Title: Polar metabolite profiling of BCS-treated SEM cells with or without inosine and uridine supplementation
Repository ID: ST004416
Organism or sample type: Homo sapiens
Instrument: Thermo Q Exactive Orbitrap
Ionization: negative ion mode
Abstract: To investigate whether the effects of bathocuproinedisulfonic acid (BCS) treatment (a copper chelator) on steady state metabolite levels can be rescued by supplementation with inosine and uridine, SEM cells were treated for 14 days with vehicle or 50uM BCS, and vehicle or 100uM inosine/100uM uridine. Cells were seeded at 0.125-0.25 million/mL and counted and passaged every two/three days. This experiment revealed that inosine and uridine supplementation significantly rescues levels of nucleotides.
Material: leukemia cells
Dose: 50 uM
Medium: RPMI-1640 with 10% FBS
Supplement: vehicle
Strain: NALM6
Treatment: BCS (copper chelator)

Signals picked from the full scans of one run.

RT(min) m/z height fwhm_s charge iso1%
1.87 485.050 5.7e5 26 - -
1.87 954.045 5.6e5 18 - -
1.87 269.131 5.4e5 13 - -
1.87 284.260 5.3e5 26 - -
1.87 108.004 3.9e5 11 - -
1.87 98.398 2.9e5 12 - -
1.89 846.592 1.3e6 75 - -
1.89 870.591 1.1e6 38 1 51
1.89 868.576 1.1e6 53 - -
1.89 281.249 9.1e5 28 - -
1.89 289.024 4.8e5 5 - -
1.89 793.548 4.5e5 8 - -
1.89 866.559 2.5e5 8 - -
1.91 482.254 1.2e6 23 - -
1.91 248.080 7.1e5 22 - -
1.93 135.031 1.3e6 9 - -
1.93 532.032 1.2e6 19 - -
1.93 834.532 1.0e6 25 1 69
1.93 786.533 9.1e5 15 - -
1.93 531.038 7.8e5 14 - -
1.93 826.564 4.6e5 9 - -
1.93 110.992 4.0e5 9 - -
1.93 775.553 3.2e5 15 - -
1.95 426.987 1.1e6 22 - -
1.95 423.224 1.0e6 5 - -
1.95 241.218 9.7e5 22 - -
1.95 792.543 9.5e5 55 - -
1.95 764.528 9.1e5 33 - -
1.95 366.982 8.5e5 17 - -
1.95 228.205 6.8e5 19 - -
1.95 819.562 6.2e5 14 - -
1.96 767.547 1.3e6 55 1 42
1.96 153.992 1.3e6 7 - -
1.96 382.998 9.6e5 25 - -
1.96 350.013 9.6e5 21 - -
1.96 154.964 5.3e5 19 - -
1.96 94.996 5.0e5 19 - -
1.96 394.006 4.4e5 8 - -
1.96 98.398 3.6e5 5 - -
1.98 878.976 1.5e6 22 1 51
1.98 455.972 1.5e6 19 - -
1.98 722.516 1.4e6 55 1 63
1.98 336.012 1.1e6 19 - -
1.98 266.032 7.7e5 19 - -
1.98 742.542 7.4e5 49 - -
1.98 675.102 5.7e5 10 - -
1.98 760.519 5.7e5 17 - -
1.98 528.272 5.5e5 26 - -
1.98 763.208 5.2e5 14 - -
1.98 94.335 4.8e5 18 - -
1.98 199.983 3.6e5 9 - -
2.00 378.974 1.5e6 10 - -
2.00 257.989 1.4e6 16 - -
2.00 350.016 1.3e6 8 - -
2.00 482.756 9.9e5 11 - -
2.00 108.004 9.0e5 8 - -
2.00 812.547 8.2e5 30 - -
2.00 749.193 8.1e5 29 - -
2.00 261.996 7.6e5 19 - -
2.00 735.175 7.5e5 33 - -
2.00 861.555 6.4e5 23 - -
2.02 168.967 1.6e6 18 - -
2.02 251.096 1.3e6 22 - -
2.02 199.171 1.3e6 23 - -
2.02 105.752 1.3e6 23 - -
2.02 747.520 1.2e6 21 - -
2.02 94.753 1.2e6 23 - -
2.02 423.233 1.1e6 11 - -
2.02 744.557 7.2e5 21 - -
2.02 182.029 6.7e5 9 - -
2.02 230.995 5.6e5 22 - -
2.02 689.154 5.2e5 18 - -
2.02 485.992 4.6e5 15 - -
2.02 316.011 3.4e5 25 - -
2.04 94.113 1.5e6 22 - -
2.04 456.964 1.4e6 16 - -
2.04 290.990 1.3e6 16 - -
2.04 185.970 1.1e6 23 - -
2.04 763.565 1.1e6 60 - -
2.04 334.001 9.6e5 17 - -
2.04 363.978 8.8e5 16 - -
2.04 227.017 7.4e5 14 - -
2.04 506.978 6.8e5 28 - -
2.04 107.992 3.7e5 14 - -
2.06 305.019 1.7e6 19 - -
2.06 94.226 1.6e6 14 - -
2.06 547.962 1.1e6 15 - -
2.06 848.606 1.0e6 14 - -
2.06 847.595 1.0e6 29 - -
2.06 549.959 8.9e5 9 - -
2.06 289.980 7.7e5 13 - -
2.06 798.252 7.5e5 25 - -
2.06 225.011 6.9e5 15 - -
2.06 822.582 6.9e5 24 - -
2.06 375.249 6.7e5 24 - -
2.06 128.037 6.3e5 111 - -
2.06 289.024 5.7e5 16 - -
2.06 184.961 5.1e5 6 - -
2.08 259.984 1.8e6 21 - -
2.08 423.035 1.6e6 24 - -
2.08 135.031 1.5e6 11 - -
2.08 318.998 1.3e6 10 - -
2.08 122.992 1.0e6 21 - -
2.08 179.018 9.5e5 19 - -
2.08 351.005 7.9e5 15 - -
2.08 135.987 7.7e5 14 - -
2.08 308.990 7.5e5 25 - -
2.08 332.993 7.3e5 8 - -
2.08 147.031 7.1e5 21 - -
2.08 750.548 6.9e5 24 - -
2.08 811.536 5.0e5 31 - -
2.08 185.156 4.6e5 14 - -
2.08 278.983 4.6e5 18 - -
2.08 226.109 3.8e5 18 - -
2.08 153.947 3.8e5 11 - -
2.08 94.337 3.7e5 23 - -
2.08 288.016 3.4e5 26 - -
2.08 121.000 3.3e5 10 - -
2.10 124.000 1.2e6 22 - -
2.10 171.140 1.2e6 14 - -
2.10 229.986 8.0e5 18 - -
2.10 229.017 7.9e5 24 - -
2.10 150.016 7.2e5 19 - -
2.10 843.564 6.1e5 34 - -
2.10 348.037 5.5e5 19 - -
2.10 391.024 4.3e5 10 - -
2.10 134.049 2.8e5 8 - -
2.12 379.207 1.1e6 17 - -
2.12 818.559 1.0e6 21 - -
2.12 108.004 8.1e5 7 - -
2.12 844.574 8.0e5 28 1 43
2.12 181.017 5.2e5 16 - -
2.12 154.016 4.9e5 56 - -
2.14 682.014 1.5e6 16 1 46
2.14 193.053 6.7e5 15 - -
2.14 448.306 4.5e5 11 - -
2.14 760.518 3.5e5 9 - -
2.14 321.002 3.4e5 13 - -
2.14 136.042 3.2e5 6 - -
2.14 185.119 2.8e5 17 - -
2.16 205.160 1.6e6 17 - -
2.16 143.109 1.4e6 15 - -
2.16 221.083 5.7e5 20 - -
2.16 199.983 3.5e5 17 - -
2.16 211.098 3.5e5 11 - -
2.16 749.537 3.3e5 16 - -
2.17 81.046 3.6e5 52 - -
2.17 761.422 3.3e5 11 - -
2.17 94.337 1.8e5 8 - -
2.19 289.102 1.3e6 13 - -
2.19 438.991 6.8e5 41 - -
2.19 153.994 6.4e5 16 - -
2.19 757.098 5.8e5 13 - -
2.19 793.548 5.5e5 15 - -
2.19 108.004 4.8e5 13 - -
2.19 154.998 4.4e5 10 - -
2.19 805.448 2.8e5 10 - -
2.21 212.076 1.3e6 20 - -
2.21 765.532 3.3e5 32 - -
2.23 276.011 6.0e5 10 - -
2.23 206.164 2.6e5 7 - -
2.25 129.094 1.3e6 10 - -
2.25 135.031 1.1e6 9 - -
2.25 346.051 5.6e5 6 - -
2.25 241.085 4.5e5 10 - -
2.25 201.114 4.1e5 14 - -
2.25 269.131 3.9e5 44 - -
2.25 277.010 3.2e5 8 - -
2.25 214.001 2.1e5 17 - -
2.25 187.135 1.9e5 13 - -
2.27 171.104 1.1e6 11 - -
2.27 165.042 7.0e5 14 - -
2.27 226.182 5.9e5 15 - -
2.27 378.814 3.9e5 26 - -
2.27 751.552 3.6e5 33 - -
2.27 271.228 1.9e5 7 - -
2.27 197.982 1.8e5 24 - -
2.29 214.146 1.9e6 8 - -
2.29 163.078 3.3e5 11 - -
2.29 199.098 2.9e5 16 - -
2.29 225.150 1.9e5 13 - -
2.31 241.145 1.3e6 6 - -
2.31 258.171 5.3e5 18 - -
2.31 121.078 4.5e5 6 - -
2.31 256.156 4.4e5 9 - -
2.31 257.140 3.5e5 7 - -
2.31 157.088 3.5e5 23 - -
2.31 183.104 3.2e5 13 - -
2.31 209.010 2.9e5 11 - -
2.31 217.043 2.6e5 13 - -
2.31 398.229 2.1e5 7 - -
2.31 277.975 2.1e5 8 - -
2.31 214.986 1.2e5 8 - -
2.33 115.078 1.5e6 8 1 7
2.33 243.160 6.8e5 13 - -
2.33 173.119 6.2e5 18 - -
2.33 615.026 2.9e5 13 - -
2.33 187.008 2.7e5 6 - -
2.35 80.965 1.6e6 82 - -
2.35 106.042 4.4e5 8 - -
